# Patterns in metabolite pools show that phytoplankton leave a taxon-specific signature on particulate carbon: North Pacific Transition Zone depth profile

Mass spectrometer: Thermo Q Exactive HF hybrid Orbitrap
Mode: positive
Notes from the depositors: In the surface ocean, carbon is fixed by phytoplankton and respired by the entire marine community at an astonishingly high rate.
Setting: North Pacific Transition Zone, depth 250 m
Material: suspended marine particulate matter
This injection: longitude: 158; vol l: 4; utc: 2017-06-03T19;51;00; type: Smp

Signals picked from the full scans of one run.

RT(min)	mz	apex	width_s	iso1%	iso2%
1.08	280.121	2.6e4	19	-	-
1.08	423.120	2.5e4	9	-	-
1.09	498.147	2.9e4	7	-	-
1.09	446.865	2.9e4	6	-	-
1.11	100.059	4.3e4	125	-	-
1.11	178.986	3.4e4	31	-	-
1.11	413.778	2.6e4	9	-	-
1.11	188.128	2.6e4	28	-	-
1.12	467.148	6.7e4	92	-	-
1.12	108.056	3.7e4	73	-	-
1.12	461.139	3.7e4	60	-	-
1.12	279.019	3.1e4	87	-	-
1.12	536.166	2.9e4	16	-	-
1.12	164.070	2.4e4	5	-	-
1.14	214.127	4.1e4	89	-	-
1.14	106.053	3.8e4	23	-	-
1.14	115.095	3.7e4	28	-	-
1.15	288.144	3.2e4	4	-	-
1.15	227.550	3.1e4	16	-	-
1.15	112.062	2.9e4	37	-	-
1.15	183.113	2.8e4	12	-	-
1.17	406.223	3.1e4	7	-	-
1.18	160.087	2.8e4	11	-	-
1.18	330.264	2.5e4	17	-	-
1.20	445.667	6.3e4	47	-	-
1.20	135.092	3.7e4	37	-	-
1.20	186.222	3.1e4	6	-	-
1.20	182.173	2.8e4	6	-	-
1.20	382.201	2.7e4	10	-	-
1.20	278.248	2.6e4	16	-	-
1.22	208.108	4.0e4	86	-	-
1.22	73.077	3.8e4	31	-	-
1.22	201.113	2.7e4	9	-	-
1.23	331.202	4.5e4	94	-	-
1.23	218.129	3.9e4	45	-	-
1.23	446.865	2.8e4	5	-	-
1.25	213.094	1.2e5	7	-	-
1.25	353.352	3.6e4	9	-	-
1.25	484.057	2.9e4	14	-	-
1.25	183.161	2.6e4	21	-	-
1.26	150.128	3.8e4	69	-	-
1.26	498.146	3.3e4	5	-	-
1.26	251.985	3.1e4	47	-	-
1.26	154.086	2.9e4	43	-	-
1.28	243.207	5.3e4	127	-	-
1.28	153.139	4.0e4	49	-	-
1.28	133.076	3.4e4	92	-	-
1.28	272.150	3.4e4	16	-	-
1.28	147.931	3.3e4	15	-	-
1.28	249.123	3.3e4	18	-	-
1.28	140.107	3.0e4	17	-	-
1.28	256.263	3.0e4	25	-	-
1.28	148.039	3.0e4	9	-	-
1.29	239.149	2.8e4	15	-	-
1.31	203.129	3.6e4	17	-	-
1.31	301.176	3.3e4	51	-	-
1.31	227.544	3.1e4	44	-	-
1.32	456.155	4.6e4	66	-	-
1.32	284.295	4.2e4	59	-	-
1.32	189.002	3.5e4	25	-	-
1.32	184.108	2.9e4	5	-	-
1.34	551.210	5.4e4	93	83	-
1.34	124.041	3.3e4	7	-	-
1.35	342.218	3.9e4	12	-	-
1.35	100.051	3.7e4	123	-	-
1.35	283.165	3.1e4	12	-	-
1.35	294.952	2.9e4	16	-	-
1.37	157.170	9.4e4	147	-	-
1.38	174.103	3.6e4	105	-	-
1.40	186.222	3.3e4	17	-	-
1.40	323.175	3.3e4	22	-	-
1.40	169.109	3.1e4	13	-	-
1.40	108.058	2.4e4	5	-	-
1.41	167.101	3.5e4	13	-	-
1.41	373.962	3.4e4	49	-	-
1.41	354.051	3.4e4	71	-	-
1.41	226.180	3.0e4	9	-	-
1.43	209.129	3.5e4	30	-	-
1.43	156.113	3.3e4	18	-	-
1.43	180.159	2.9e4	15	-	-
1.43	358.163	2.7e4	16	-	-
1.43	233.140	2.5e4	14	-	-
1.44	226.108	3.6e4	57	-	-
1.44	115.095	3.5e4	29	-	-
1.44	194.104	3.5e4	15	-	-
1.44	188.118	3.2e4	16	-	-
1.44	156.991	2.6e4	4	-	-
1.44	172.097	2.5e4	8	-	-
1.46	183.161	2.7e4	14	-	-
1.47	277.199	5.2e4	117	-	-
1.47	124.041	3.4e4	5	-	-
1.47	288.144	3.4e4	26	-	-
1.47	120.056	3.1e4	8	-	-
1.47	215.103	2.7e4	7	-	-
1.49	158.081	3.5e4	51	-	-
1.49	177.102	3.3e4	9	-	-
1.49	152.107	2.8e4	5	-	-
1.49	297.049	2.7e4	8	-	-
1.50	213.094	1.3e5	37	-	-
1.50	313.044	4.7e4	84	-	-
